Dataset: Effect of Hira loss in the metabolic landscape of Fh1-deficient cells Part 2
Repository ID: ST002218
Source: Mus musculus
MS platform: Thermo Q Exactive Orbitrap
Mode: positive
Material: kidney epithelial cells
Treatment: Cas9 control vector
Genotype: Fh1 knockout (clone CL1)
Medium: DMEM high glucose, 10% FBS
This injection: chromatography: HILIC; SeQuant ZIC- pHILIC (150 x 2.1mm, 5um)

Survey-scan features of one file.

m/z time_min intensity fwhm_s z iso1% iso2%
421.138 3.68 6.8e5 14 1 10 -
188.068 3.68 6.4e5 13 - - -
786.599 3.68 2.9e5 23 - - -
120.084 3.70 9.0e5 13 - - -
121.078 3.70 7.8e5 10 - - -
166.099 3.70 6.1e5 13 - - -
405.221 3.70 4.3e5 15 - - -
120.094 3.70 3.7e5 11 - - -
120.088 3.70 2.9e5 14 - - -
175.108 3.70 2.6e5 9 - - -
226.082 3.70 1.6e5 7 - - -
556.362 3.70 1.5e5 14 - - -
380.173 3.70 1.5e5 12 - - -
86.096 3.72 6.4e5 11 - - -
166.065 3.72 6.4e5 11 - - -
203.103 3.72 5.1e5 15 - - -
288.253 3.72 4.8e5 41 - - -
120.067 3.72 3.0e5 10 - - -
93.070 3.72 2.6e5 10 - - -
209.069 3.72 2.4e5 15 - - -
275.103 3.72 2.2e5 25 - - -
761.587 3.72 2.2e5 23 - - -
353.147 3.72 2.1e5 11 - - -
549.300 3.72 2.1e5 19 - - -
354.036 3.72 2.1e5 13 - - -
253.180 3.72 1.9e5 5 - - -
340.122 3.72 1.9e5 19 - - -
422.184 3.72 1.9e5 13 - - -
166.106 3.74 4.2e5 9 - - -
166.030 3.74 2.8e5 6 - - -
447.159 3.74 2.5e5 14 - - -
496.081 3.74 1.8e5 10 - - -
446.219 3.74 1.6e5 8 - - -
211.053 3.74 1.6e5 12 - - -
405.190 3.74 1.4e5 4 - - -
198.185 3.74 1.4e5 19 - - -
212.106 3.76 4.9e5 43 - - -
281.140 3.76 2.2e5 9 - - -
251.054 3.76 1.5e5 23 - - -
212.010 3.76 1.5e5 29 - - -
